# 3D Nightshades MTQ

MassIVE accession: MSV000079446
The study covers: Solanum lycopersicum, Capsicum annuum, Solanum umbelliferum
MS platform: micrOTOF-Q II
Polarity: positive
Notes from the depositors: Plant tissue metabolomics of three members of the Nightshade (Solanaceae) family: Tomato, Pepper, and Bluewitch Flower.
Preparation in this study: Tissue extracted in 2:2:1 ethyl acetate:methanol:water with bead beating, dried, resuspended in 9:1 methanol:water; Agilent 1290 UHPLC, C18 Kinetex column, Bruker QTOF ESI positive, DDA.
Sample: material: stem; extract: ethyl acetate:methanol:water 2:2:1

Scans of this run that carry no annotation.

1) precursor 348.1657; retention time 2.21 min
124.112:999 330.143:297 120.081:275 137.058:217 207.064:210 287.062:199 141.097:141 131.055:134 339.165:134 332.124:109 151.090:101 333.168:90

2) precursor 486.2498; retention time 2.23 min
324.218:999 484.252:408 322.203:311 124.113:250 325.220:233 468.259:113

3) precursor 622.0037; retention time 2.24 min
540.006:999 393.970:496 558.016:356 475.990:347 477.988:308 455.989:231 413.977:161 331.955:134 289.944:132 351.961:126 290.933:118 541.006:118 349.964:116 329.955:103

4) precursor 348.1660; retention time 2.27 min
124.113:999 345.192:225 207.068:185 175.049:168 203.055:138 333.164:138 125.113:131 266.081:128 332.149:104 287.040:98

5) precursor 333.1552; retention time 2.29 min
291.146:999 259.120:837 284.118:265 302.126:226 245.094:175 207.059:169 292.149:150 146.031:127 177.054:102 175.039:101 147.043:78 155.022:69 260.130:60 124.114:55

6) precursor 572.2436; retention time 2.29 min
324.218:999 325.223:238 124.114:229 570.256:94 528.283:64 304.153:52 529.279:50 201.121:44 187.068:41

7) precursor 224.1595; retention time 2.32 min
124.113:999 140.107:126 125.115:92 197.144:47

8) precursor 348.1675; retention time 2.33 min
124.113:999 287.055:767 333.150:376 224.157:344 264.140:336 312.035:272 332.180:248 175.054:208

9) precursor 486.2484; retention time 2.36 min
224.169:999 447.322:960 124.112:700 448.324:568 324.214:328 367.084:322 468.259:269 484.274:256 223.165:236 322.232:232 469.256:162 449.333:142 268.081:109 368.091:105

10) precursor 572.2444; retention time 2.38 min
324.217:999 124.113:424 325.223:259 528.276:244 570.253:233 322.201:225 529.286:183 486.276:77 510.263:56 530.278:51 569.240:47 323.205:44 526.251:44 326.230:43

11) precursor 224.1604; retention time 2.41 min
124.114:999 140.107:140 125.116:102

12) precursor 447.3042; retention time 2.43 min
324.218:999 124.113:923 224.165:199 325.220:124 445.304:111 125.120:97 362.190:50 322.198:49 360.188:42 329.065:41

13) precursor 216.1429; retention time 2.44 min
124.112:999 125.119:121 140.107:104 198.148:66 137.101:63

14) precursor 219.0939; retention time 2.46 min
124.112:999 217.157:406 140.105:140 125.115:123 110.097:106 198.149:101 142.124:62 137.098:46 165.089:44 139.096:43

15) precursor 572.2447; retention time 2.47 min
324.218:999 224.167:688 124.114:663 570.271:602 167.072:397 165.091:389 322.202:364 447.360:328 137.091:323 346.169:266 511.219:242 347.177:233 329.154:197 448.316:197

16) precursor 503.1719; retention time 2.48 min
137.061:999 291.104:969 279.105:662 175.080:655 311.130:652 224.168:480 323.126:435 251.112:345 292.109:334 263.112:260 259.074:254 247.074:247 312.131:204 187.077:169

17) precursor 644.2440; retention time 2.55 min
642.256:999 482.215:479 304.158:247 325.103:199 343.117:178 306.169:170 337.107:138 484.223:133 124.117:127 177.052:122 402.890:93 452.194:84 641.341:84 110.098:79

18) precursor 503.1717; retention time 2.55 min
137.059:999 311.130:547 279.104:532 251.108:457 175.078:398 291.103:384 323.126:301 259.076:279 340.243:255 292.115:248 187.078:238 161.061:234 280.108:178 199.077:176

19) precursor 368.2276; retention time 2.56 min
124.113:999 308.221:475 306.242:343 322.233:122 350.232:82 307.253:66 140.104:60 309.229:53 365.206:51 125.120:45 287.046:44

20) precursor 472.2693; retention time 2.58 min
470.222:999 291.192:343 469.232:298 124.114:239 287.046:239 147.042:234 292.187:234 470.344:234 205.122:209 266.143:204 299.090:204 378.685:204 370.174:199 379.194:199

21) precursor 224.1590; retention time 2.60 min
124.113:999 125.115:272 140.108:186 137.095:87 135.076:53 142.123:42

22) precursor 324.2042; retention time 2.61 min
124.113:999 322.200:760 232.162:220 140.104:152 125.116:142 142.121:133 249.169:125 235.153:120 301.235:103

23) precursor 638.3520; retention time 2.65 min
636.299:999 124.113:640 460.339:415 468.259:374 458.326:346 476.331:176 459.329:157 440.317:122 461.342:107 142.125:105 315.136:101 469.254:94 388.285:80 324.213:69

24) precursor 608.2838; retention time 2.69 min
606.292:999 124.113:346 468.258:291 469.263:86 125.118:69

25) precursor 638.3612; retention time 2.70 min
458.326:999 124.113:855 460.342:717 476.336:326 459.332:269 636.309:249 461.344:235 142.123:232 238.146:128 440.315:128 468.260:124 477.342:115 125.117:81 239.153:73

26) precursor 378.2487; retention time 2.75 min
376.250:999 301.068:617 124.110:418 263.184:245 258.052:232 293.683:227 375.252:136 339.017:118

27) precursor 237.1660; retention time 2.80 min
124.112:999 140.103:124 142.127:46

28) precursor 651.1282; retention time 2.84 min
124.112:999 468.264:682 469.259:279 490.319:213 648.323:213 649.313:195 125.117:104 131.043:100 271.057:97 492.329:93 324.225:89 306.173:88 163.061:82 308.192:76

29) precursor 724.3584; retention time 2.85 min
458.328:999 459.330:298 124.113:288 460.340:187 476.336:87 142.123:59 461.342:58 238.145:49 440.313:45

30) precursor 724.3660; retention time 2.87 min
458.326:999 124.113:579 459.330:284 460.340:223 476.336:113 238.145:88 142.123:80 125.116:71 440.318:66 461.345:58 477.340:48 680.396:43

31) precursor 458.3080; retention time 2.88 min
266.177:999 124.113:417 142.123:257 268.192:156 267.178:151 238.150:104 177.057:96 239.152:93 456.313:81 145.029:50 250.181:50 126.093:49 208.064:47 178.059:45

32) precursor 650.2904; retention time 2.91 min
648.303:999 124.112:254 468.256:246 469.262:69 125.116:42

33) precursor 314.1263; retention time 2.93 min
177.056:999 145.029:438 121.066:178 178.059:95 146.032:42

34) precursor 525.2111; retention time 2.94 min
289.055:999 290.055:133 245.065:71 481.242:69 523.284:64 287.039:45 317.082:40

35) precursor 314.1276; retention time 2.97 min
177.056:999 145.030:389 121.064:147 178.058:115 149.061:66

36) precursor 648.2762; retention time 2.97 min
124.112:999 468.258:878 469.265:174 125.114:155 324.218:91 163.042:86 434.249:80 470.273:73 165.090:69 646.309:68 450.244:64 423.084:63 297.121:59 371.109:58

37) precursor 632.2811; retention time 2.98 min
124.113:999 468.260:976 469.262:220 125.116:157 630.294:132 147.046:104 165.095:96 324.221:77 494.264:68

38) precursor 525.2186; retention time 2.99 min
523.287:999 483.256:788 289.056:456 509.236:335 441.242:275 317.082:223 345.242:216 465.252:213 360.257:177 279.189:120 342.243:115 203.052:110 423.230:100 343.218:97

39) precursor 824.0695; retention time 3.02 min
821.403:999 820.403:953 822.409:386 808.387:360 468.259:272 163.062:226 809.391:202 641.294:160 124.113:154 806.379:148 796.392:142 803.305:132 322.251:118 644.279:116

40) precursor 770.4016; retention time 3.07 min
428.190:999 429.192:283 507.144:167 430.203:122 224.064:116 360.149:114 288.971:96 110.065:63 410.183:55 446.191:48 225.071:44 361.155:43

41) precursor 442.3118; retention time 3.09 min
142.083:999 124.076:724 238.077:525 239.085:255 138.052:198 308.088:184 278.052:103 143.082:91 368.992:85 240.092:75 440.075:64 370.041:63 125.077:56 159.066:53

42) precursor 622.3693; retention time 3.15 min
444.216:999 124.077:686 442.202:383 445.221:311 460.208:268 539.848:264 443.205:186 477.849:145 393.858:115 455.853:106 125.079:97 475.855:96 557.853:87 461.210:85

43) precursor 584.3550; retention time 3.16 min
345.140:999 277.101:257 406.211:225 346.143:188 113.028:164 141.014:120 347.157:79 278.105:75 119.049:66 159.024:64 209.058:58 145.058:54 227.116:51 121.070:50

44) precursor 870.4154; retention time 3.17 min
442.204:999 443.205:336 460.208:211 124.077:179 444.215:179 461.209:69 445.221:55 142.082:51

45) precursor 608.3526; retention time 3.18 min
593.122:999 288.970:461 549.140:429 575.110:309 567.148:194 343.118:184 531.132:171 289.970:169 507.155:169 565.139:168 594.108:161 363.150:146 479.121:139 429.190:125

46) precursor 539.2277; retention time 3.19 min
495.110:999 521.086:856 288.966:659 453.110:578 496.112:394 536.056:387 477.102:275 124.075:238 537.086:231 378.176:217 478.101:211 536.167:207 379.143:190 497.126:180

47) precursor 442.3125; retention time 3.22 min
124.078:999 339.021:846 142.081:819 202.996:791 192.006:666 439.096:652 340.023:541 238.081:486 288.937:458 305.049:430 307.012:416 324.018:388 140.067:375 308.998:347

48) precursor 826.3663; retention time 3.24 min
124.112:999 468.260:956 323.129:839 808.392:611 469.256:444 291.103:382 809.397:379 137.063:278 311.126:207 486.268:169 292.113:160 295.133:156 325.147:150 263.107:147

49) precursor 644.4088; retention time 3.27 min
482.387:999 124.112:873 464.368:454 483.386:446 642.414:324 255.211:249 641.328:237 149.056:209 465.359:209 626.446:209 446.363:193 197.131:186 145.043:182 157.095:182

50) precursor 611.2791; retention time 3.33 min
289.054:999 345.241:549 346.244:156 290.057:94 343.225:77 567.308:72 609.289:62 245.067:56 568.323:55 275.200:54 363.247:48 347.251:42

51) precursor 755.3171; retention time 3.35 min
489.283:999 289.054:899 490.285:500 419.235:187 491.293:174 290.058:141 124.113:138 420.241:108 471.267:100 245.063:96 575.295:88 287.041:67 712.356:67 711.366:65

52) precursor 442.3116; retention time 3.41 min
142.122:999 124.113:603 238.144:451 143.125:143 239.151:140 223.150:110 125.118:73 161.089:56 266.195:53 440.320:47

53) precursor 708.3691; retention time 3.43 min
442.331:999 124.113:423 443.334:376 444.345:237 460.343:116 445.349:86 238.145:69 142.123:63 125.117:55 664.408:47 461.347:45 239.150:42 140.107:41

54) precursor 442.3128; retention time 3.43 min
124.112:999 142.124:692 297.068:477 440.362:477 357.251:454 155.066:409 167.097:375 159.109:340 149.137:306

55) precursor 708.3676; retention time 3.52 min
372.289:999 374.268:664 124.113:467 442.330:317 373.291:252 424.318:191 375.271:173 443.335:113 425.323:89 125.115:56

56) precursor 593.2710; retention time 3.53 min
289.052:999 287.034:488 290.048:204 327.230:162 575.269:162 328.229:108 301.071:91 531.288:91 549.297:90 551.293:79 329.243:76 345.237:76 147.047:67 507.290:65

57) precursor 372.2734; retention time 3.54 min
124.113:999 223.155:365 224.161:118 280.136:73 305.145:58 328.127:56

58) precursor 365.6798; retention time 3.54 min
289.053:999 124.113:455 362.268:364 223.158:272 363.267:188 245.063:125 343.698:122 209.823:68 167.069:64 203.051:53 224.157:47 287.049:40

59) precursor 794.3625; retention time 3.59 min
442.330:999 443.331:433 124.110:320 177.055:267 444.342:241 142.126:139 238.144:110 460.329:92 374.268:62 306.101:58 137.055:54 161.099:54 259.140:54 445.338:54

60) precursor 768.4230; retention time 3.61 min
426.335:999 124.113:705 428.350:616 444.347:403 427.339:235 445.344:164 429.357:141 358.272:116 223.160:82 505.313:79 727.380:70 606.398:64 125.114:43

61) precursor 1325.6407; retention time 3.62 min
445.254:999 299.201:504 427.249:487 297.183:428 409.233:309 281.194:308 463.269:237 253.195:234 243.088:220 446.258:209 187.145:190 488.299:190 591.314:172 203.177:163

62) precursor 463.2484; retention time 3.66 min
412.284:999 337.252:744 319.240:232 413.286:188 227.153:105 213.165:97 159.119:92 210.109:84 430.292:83 158.079:76 209.134:73 199.152:68 295.237:62 225.160:59

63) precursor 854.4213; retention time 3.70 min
426.334:999 124.113:277 427.339:271 428.348:248 444.348:159 445.348:80 358.271:74 125.116:58 429.355:58

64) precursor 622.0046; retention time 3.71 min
540.003:999 477.988:412 393.967:326 475.994:324 558.015:317 413.974:233 455.990:210 541.005:203 331.951:160 352.946:137 415.974:131 292.922:122 287.949:107 351.961:95

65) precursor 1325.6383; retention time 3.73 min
299.202:999 427.243:864 445.256:684 281.191:435 253.192:411 271.231:391 446.257:293 203.178:278 428.254:262 300.198:252 297.186:247 161.103:217 381.247:213 147.115:211

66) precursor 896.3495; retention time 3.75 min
323.111:999 177.055:394 324.116:191 467.067:83 389.033:64 469.167:64 894.487:63 429.265:58 886.412:51 593.296:50 305.101:48 451.103:47 178.063:44 412.285:43

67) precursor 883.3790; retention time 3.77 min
451.103:999 452.113:414 323.115:387 615.415:223 509.229:190 437.342:188 643.997:172 453.119:145 333.239:129 445.251:125 407.128:115 879.492:115 881.549:104 850.192:100

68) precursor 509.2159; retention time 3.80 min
289.054:999 290.057:151 245.064:60

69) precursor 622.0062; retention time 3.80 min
540.005:999 475.997:451 393.967:416 477.991:384 558.019:381 413.976:272 269.942:193 351.083:189 331.953:180 455.985:179 351.963:171 415.975:159 289.945:144 290.927:128

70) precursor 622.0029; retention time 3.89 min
540.004:999 477.990:463 475.988:376 558.014:360 455.990:350 393.970:325 331.954:271 413.976:233 415.978:221 457.977:155 541.007:154 351.960:147 289.944:144 329.957:118

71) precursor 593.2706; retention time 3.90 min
289.055:999 327.230:108 287.039:91 245.065:89 290.055:85 575.282:67 549.302:64 328.232:47 291.063:40

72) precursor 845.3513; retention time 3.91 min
712.351:999 712.850:797 713.351:446 467.073:354 502.311:255 843.413:233 640.332:231 826.388:226 678.324:212 703.364:194 639.831:183 250.155:170 365.105:163 321.054:152

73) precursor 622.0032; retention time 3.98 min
540.007:999 393.970:475 477.988:436 475.993:429 558.017:420 331.955:298 455.983:239 415.973:198 413.978:191 290.926:172 351.958:152 269.944:141 373.965:113 457.982:108

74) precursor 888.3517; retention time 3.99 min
467.073:999 321.051:491 389.038:413 579.245:233 451.100:220 335.061:207 538.204:188 869.400:186 279.033:163 884.414:150 189.158:148 261.035:148 468.085:148 869.913:144

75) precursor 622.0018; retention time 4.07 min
540.005:999 558.015:560 393.969:484 475.991:380 477.985:360 413.980:279 331.958:276 455.988:230 289.944:210 457.975:184 541.006:181 415.975:158 353.954:136 351.964:128

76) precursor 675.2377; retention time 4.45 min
644.248:999 645.244:962 643.241:768 497.179:699 657.254:546 658.253:468 556.190:426 557.196:417 498.188:408 499.171:393 659.256:354 555.176:351 646.244:351 483.169:309

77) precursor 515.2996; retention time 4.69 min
184.074:999 261.223:248 353.267:108 335.258:107 331.262:105 159.121:92 500.337:75 124.996:56 149.135:50 358.143:46 262.221:45 337.255:42 243.209:40

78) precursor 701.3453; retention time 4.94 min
539.319:999 540.321:333 347.087:138 416.202:64 698.392:61 513.935:60 135.109:57 357.149:51 581.306:43

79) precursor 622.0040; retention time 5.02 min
540.006:999 558.016:324 393.969:270 477.986:212 475.988:205 455.985:200 413.979:196 373.963:151 331.956:144 290.930:133 289.940:120 415.970:116 541.007:112 351.964:107

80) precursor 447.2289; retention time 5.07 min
335.256:999 169.028:719 336.261:384 187.041:124 317.243:124 243.209:108 161.127:105 261.225:102 145.106:91 262.223:75 159.112:72 170.028:72 337.257:69 109.097:63

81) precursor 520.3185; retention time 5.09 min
184.074:999 502.325:139 337.274:81 258.109:53

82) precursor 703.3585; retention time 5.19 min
541.328:999 542.344:313 361.165:145 184.075:126 360.185:121 348.212:93 421.126:75 473.209:75 339.074:61 311.055:58

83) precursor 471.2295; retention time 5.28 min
337.274:999 134.981:337 338.276:279 359.253:82 377.274:75

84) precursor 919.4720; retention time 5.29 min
471.247:999 337.275:747 134.981:302 472.250:269 338.276:175 359.260:119 473.254:43

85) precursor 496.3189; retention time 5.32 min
184.074:999 478.331:169 313.270:99 493.235:86 479.327:59 494.225:54 185.075:52

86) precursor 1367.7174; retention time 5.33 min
471.247:999 472.250:204 337.272:123

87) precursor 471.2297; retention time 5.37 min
337.274:999 134.982:492 338.279:298 377.264:216 453.237:175 359.256:163 378.269:93 209.017:84 339.279:64 454.228:62 439.229:60 235.163:53

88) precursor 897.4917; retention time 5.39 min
337.276:999 169.028:391 338.275:301 187.039:47

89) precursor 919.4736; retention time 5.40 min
471.246:999 472.249:218 337.273:111 377.267:48 338.284:42

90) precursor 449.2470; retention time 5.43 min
337.276:999 169.029:490 338.277:240 113.002:93 137.132:64 263.238:48 187.033:47 149.136:45 339.277:42

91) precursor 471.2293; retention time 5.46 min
337.276:999 134.983:959 453.236:277 377.269:268 439.221:260 176.997:194 378.253:185 338.281:167 345.907:167 359.243:163 280.263:123
